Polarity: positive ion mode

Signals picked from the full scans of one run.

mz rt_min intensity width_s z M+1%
761.583 4.82 3.4e3 15 - -
245.917 4.82 2.3e3 6 - -
353.156 4.83 9.5e3 2 - -
257.979 4.83 3.4e3 8 - -
216.950 4.83 2.7e3 32 - -
229.139 4.85 3.5e3 15 - -
173.929 4.85 2.7e3 72 - -
256.954 4.86 3.5e3 15 - -
365.279 4.86 5.3e3 3 - -
240.232 4.86 4.1e3 3 - -
343.296 4.86 3.3e3 3 - -
210.186 4.86 3.3e3 2 - -
241.976 4.86 2.7e3 10 - -
237.002 4.87 4.5e3 3 - -
219.896 4.87 3.3e3 3 - -
627.538 4.87 2.8e3 2 - -
261.110 4.87 2.4e3 2 - -
627.531 4.88 3.1e3 4 - -
218.974 4.88 2.8e3 2 - -
350.141 4.89 3.4e3 3 - -
256.263 4.89 3.5e3 3 - -
171.140 4.90 3.1e3 3 - -
272.936 4.90 8.0e3 3 - -
101.948 4.90 4.0e3 4 - -
282.903 4.90 3.6e3 2 - -
260.925 4.90 2.5e3 40 - -
229.142 4.91 3.8e3 3 - -
279.096 4.91 7.4e3 3 - -
231.907 4.91 6.5e3 29 - -
301.283 4.91 3.3e3 2 - -
218.977 4.92 2.9e3 3 - -
318.302 4.92 2.9e3 3 - -
288.287 4.93 8.6e3 3 - -
236.999 4.95 5.0e3 9 - -
744.554 4.95 2.5e3 27 - -
344.221 4.97 4.9e3 3 - -
241.976 4.97 2.5e3 5 - -
288.291 4.98 1.3e4 5 - -
358.226 4.98 2.8e3 3 - -
385.305 4.98 5.4e3 2 - -
245.077 4.98 4.6e3 3 - -
369.350 4.99 4.4e3 12 1 28
229.139 4.99 3.5e3 7 - -
273.951 4.99 3.1e3 4 - -
219.899 4.99 3.5e3 4 - -
208.943 5.00 6.2e3 177 - -
282.903 5.01 4.0e3 10 - -
245.917 5.01 2.4e3 9 - -
316.056 5.01 1.3e4 2 - -
188.919 5.01 1.1e4 1 - -
318.878 5.01 1.0e4 1 - -
280.097 5.01 6.3e3 2 - -
273.955 5.01 5.5e3 15 - -
100.112 5.01 4.7e3 1 - -
259.990 5.01 3.4e3 3 - -
241.973 5.02 2.5e3 4 - -
255.945 5.02 1.5e4 131 - -
272.933 5.02 8.6e3 11 - -
254.246 5.02 8.0e3 3 - -
158.961 5.03 1.1e4 180 - -
217.104 5.03 2.4e3 5 - -
82.014 5.03 6.0e3 298 - -
260.238 5.04 3.8e3 2 - -
761.587 5.04 3.4e3 12 - -
237.002 5.05 4.5e3 3 - -
278.024 5.05 2.4e3 2 - -
255.010 5.06 3.1e3 16 - -
126.990 5.07 5.0e3 21 - -
218.977 5.08 2.7e3 3 - -
125.083 5.08 2.4e3 7 - -
261.110 5.09 2.4e3 9 - -
443.231 5.09 3.8e3 3 - -
256.954 5.09 3.7e3 30 - -
241.976 5.10 2.5e3 9 - -
260.925 5.10 2.4e3 8 - -
318.105 5.10 1.0e4 3 1 15
236.999 5.10 4.8e3 20 - -
535.204 5.11 1.4e4 2 1 26
255.251 5.14 4.0e3 2 - -
219.896 5.14 3.2e3 4 - -
156.986 5.14 2.3e3 57 - -
217.104 5.15 2.3e3 4 - -
348.988 5.16 6.0e3 4 - -
327.008 5.16 3.5e3 4 - -
350.986 5.16 6.0e3 4 - -
348.993 5.16 5.8e3 3 - -
329.002 5.16 3.6e3 3 - -
251.000 5.16 3.0e3 4 - -
257.975 5.17 3.3e3 20 - -
272.933 5.18 8.4e3 11 - -
327.179 5.18 4.4e3 3 - -
216.086 5.18 2.3e3 4 - -
419.239 5.19 4.9e3 2 - -
260.922 5.19 2.3e3 5 - -
256.299 5.19 6.5e3 3 1 22
282.903 5.19 4.1e3 3 - -
288.287 5.20 5.9e3 3 - -
289.104 5.20 3.9e3 3 - -
147.035 5.21 3.8e3 62 - -
388.304 5.21 2.3e3 3 - -
239.966 5.21 8.8e3 29 - -
228.267 5.22 5.6e3 3 - -
344.874 5.22 2.7e3 20 - -
231.910 5.22 5.6e3 4 - -
237.002 5.22 4.6e3 3 - -
218.974 5.23 2.7e3 17 - -
241.976 5.23 2.3e3 3 - -
372.244 5.23 4.2e3 3 - -
219.896 5.24 3.3e3 4 - -
73.532 5.25 4.4e3 182 - -
282.903 5.25 3.9e3 16 - -
255.013 5.25 3.0e3 3 - -
126.102 5.25 2.7e3 116 - -
176.554 5.26 4.0e3 87 - -
112.006 5.27 2.6e3 150 - -
245.914 5.27 2.4e3 4 - -
238.216 5.27 6.7e3 3 - -
260.238 5.27 3.0e3 3 - -
839.259 5.28 4.3e3 3 - -
216.950 5.28 2.5e3 39 - -
414.757 5.28 2.3e3 33 - -
126.990 5.28 5.1e3 14 - -
847.251 5.28 3.6e3 3 - -
847.051 5.28 3.2e3 3 - -
839.862 5.28 3.1e3 3 - -
462.340 5.28 2.3e3 3 - -
839.460 5.29 5.5e3 3 - -
839.659 5.29 4.7e3 3 - -
846.848 5.29 2.6e3 3 - -
111.010 5.29 2.6e3 137 - -
847.451 5.29 2.4e3 3 - -
231.907 5.29 5.9e3 8 - -
217.104 5.30 2.5e3 7 - -
239.966 5.30 8.4e3 13 - -
445.362 5.31 2.9e3 3 - -
273.955 5.31 3.2e3 11 - -
169.977 5.31 2.6e3 48 - -
257.979 5.32 3.1e3 2 - -
298.275 5.32 9.9e3 3 - -
320.257 5.32 4.5e3 2 - -
272.936 5.33 7.7e3 2 - -
209.190 5.33 3.1e3 6 - -
325.244 5.34 2.6e3 3 - -
324.235 5.34 1.4e4 2 - -
168.024 5.34 4.3e3 36 - -
255.010 5.34 2.7e3 13 - -
242.285 5.35 2.6e3 6 - -
169.046 5.35 3.1e3 56 - -
125.084 5.36 2.9e3 8 - -
278.027 5.38 2.7e3 27 - -
257.979 5.38 3.1e3 2 - -
414.759 5.39 2.5e3 3 - -
129.979 5.40 3.7e3 176 - -
453.168 5.41 7.8e3 3 1 25
415.210 5.41 7.7e3 3 1 24
514.315 5.41 3.3e3 4 - -
268.261 5.43 7.8e3 3 - -
231.907 5.43 5.4e3 2 - -
370.354 5.43 2.9e3 12 - -
217.104 5.43 2.4e3 4 - -
173.929 5.44 2.6e3 106 - -
538.210 5.44 2.3e3 2 - -
159.076 5.45 8.9e3 2 - -
307.129 5.45 8.4e3 2 - -
325.139 5.45 8.1e3 3 1 18
482.322 5.45 5.9e3 3 - -
521.218 5.45 5.2e3 3 1 32
255.013 5.45 2.9e3 3 - -
247.115 5.45 2.7e3 2 - -
218.977 5.45 2.5e3 3 - -
231.910 5.46 5.6e3 3 - -
272.933 5.48 8.2e3 9 - -
605.552 5.48 4.9e3 3 - -
395.326 5.48 3.5e3 3 - -
370.295 5.49 1.7e4 2 - -
337.234 5.49 5.1e3 3 - -
293.209 5.49 5.9e3 3 1 18
457.231 5.51 7.9e3 3 1 27
149.082 5.51 2.8e3 37 - -
151.035 5.51 9.1e3 108 - -
231.908 5.51 8.3e3 14 - -
273.955 5.51 6.2e3 19 - -
77.039 5.51 4.9e3 1 - -
204.891 5.51 2.5e3 5 - -
539.207 5.52 1.3e4 2 - -
272.936 5.52 9.0e3 8 - -
310.235 5.52 3.9e3 3 - -
257.975 5.52 3.2e3 2 - -
577.519 5.52 2.6e3 37 1 45
278.027 5.52 2.7e3 24 - -
165.987 5.53 2.6e3 4 - -
531.266 5.54 6.1e3 3 1 26
258.281 5.54 5.7e3 2 1 19
154.005 5.54 2.5e3 170 - -
236.999 5.54 4.4e3 10 - -
282.903 5.54 3.8e3 8 - -
414.757 5.54 2.6e3 36 - -
169.977 5.54 2.3e3 26 - -
272.200 5.55 1.2e4 3 - -
318.300 5.55 8.0e3 3 1 20
